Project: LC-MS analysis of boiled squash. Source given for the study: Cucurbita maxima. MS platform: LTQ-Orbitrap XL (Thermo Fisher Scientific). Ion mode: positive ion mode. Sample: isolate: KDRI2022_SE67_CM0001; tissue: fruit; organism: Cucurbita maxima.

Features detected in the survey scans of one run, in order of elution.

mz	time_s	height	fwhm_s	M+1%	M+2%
263.087	381	7.4e4	8	-	-
405.098	381	6.8e4	11	-	-
603.153	381	6.8e4	12	-	-
414.045	381	6.5e4	12	-	-
858.835	381	6.1e4	6	-	-
214.051	381	5.8e4	6	-	-
182.048	382	2.6e5	8	-	-
247.140	382	1.3e5	8	-	-
819.298	382	1.2e5	8	25	-
330.139	382	1.2e5	11	-	-
371.102	382	1.0e5	9	-	-
184.064	382	8.0e4	6	-	-
235.185	382	6.5e4	15	-	-
237.187	382	6.2e4	11	-	-
323.074	382	6.1e4	6	-	-
208.030	382	5.8e4	15	-	-
205.082	382	5.6e4	11	-	-
867.339	382	5.5e4	11	76	-
353.084	384	4.1e5	8	-	-
123.065	384	1.9e5	15	-	-
657.245	384	1.6e5	9	26	-
629.250	384	1.4e5	6	-	-
228.108	384	1.4e5	14	-	-
639.234	384	1.1e5	9	-	-
477.181	384	1.0e5	14	-	-
285.118	384	9.8e4	9	-	-
302.144	384	9.7e4	9	-	-
280.103	384	9.2e4	17	-	-
379.088	384	9.1e4	11	30	-
102.091	384	8.9e4	25	-	-
448.166	384	8.9e4	9	-	-
295.102	384	8.5e4	14	-	-
447.171	384	8.4e4	8	-	-
674.271	384	7.8e4	6	-	-
249.037	384	6.9e4	14	-	-
289.057	384	6.2e4	11	-	-
193.071	385	2.0e5	14	-	-
981.473	385	1.2e5	9	93	-
541.141	385	8.8e4	9	-	-
441.100	385	8.2e4	14	-	-
461.150	385	8.2e4	6	-	-
410.026	385	8.1e4	6	-	-
147.113	385	8.1e4	8	-	-
1140.655	385	6.4e4	12	-	-
430.192	387	4.7e5	8	16	-
723.196	387	4.0e5	11	26	-
127.050	387	3.0e5	8	-	-
957.370	387	2.8e5	6	36	-
272.134	387	2.8e5	6	-	-
383.077	387	2.2e5	29	12	-
174.076	387	2.1e5	9	-	-
446.187	387	2.0e5	11	15	-
786.312	387	1.9e5	8	-	-
362.154	387	1.8e5	29	-	-
957.872	387	1.6e5	6	62	-
1128.428	387	1.5e5	6	104	-
783.217	387	1.1e5	8	28	-
707.222	387	9.3e4	28	27	-
293.063	387	8.7e4	6	-	-
786.813	387	8.7e4	8	-	-
142.086	387	7.1e4	6	-	-
712.200	387	6.8e4	8	-	-
1038.396	387	5.7e4	9	-	-
255.107	389	4.0e5	8	-	-
1045.387	389	2.2e5	9	37	-
1065.313	389	1.6e5	8	32	-
432.171	389	8.4e4	12	-	-
134.574	389	7.7e4	5	-	-
197.011	389	7.3e4	8	-	-
883.258	389	6.9e4	6	-	-
231.098	389	6.4e4	6	-	-
360.138	389	5.5e4	32	-	-
276.119	390	3.5e5	7	11	-
361.134	390	2.0e5	15	-	-
1027.357	390	1.6e5	14	44	-
1206.437	390	1.1e5	18	41	-
370.171	390	1.1e5	11	-	-
865.323	390	7.1e4	21	-	-
227.112	390	7.0e4	9	-	-
1117.389	390	6.0e4	9	80	-
251.076	392	4.5e5	9	8	55
363.069	392	3.3e5	9	12	-
523.187	392	2.5e5	17	22	-
620.240	392	1.8e5	8	20	-
525.121	392	1.5e5	11	-	-
800.303	392	1.2e5	8	-	-
1369.471	392	1.2e5	12	71	-
386.166	392	9.0e4	28	-	-
524.207	392	5.8e4	20	-	-
269.087	392	5.6e4	6	-	-
277.092	392	5.5e4	18	-	-
307.102	393	5.1e5	14	-	-
143.081	393	4.9e5	4	-	-
290.095	393	2.9e5	12	13	-
328.008	393	1.9e5	11	-	-
811.272	393	1.8e5	7	38	-
325.104	393	1.4e5	12	-	-
247.081	393	1.2e5	9	-	-
327.121	393	8.0e4	12	-	-
1198.415	393	7.4e4	11	76	-
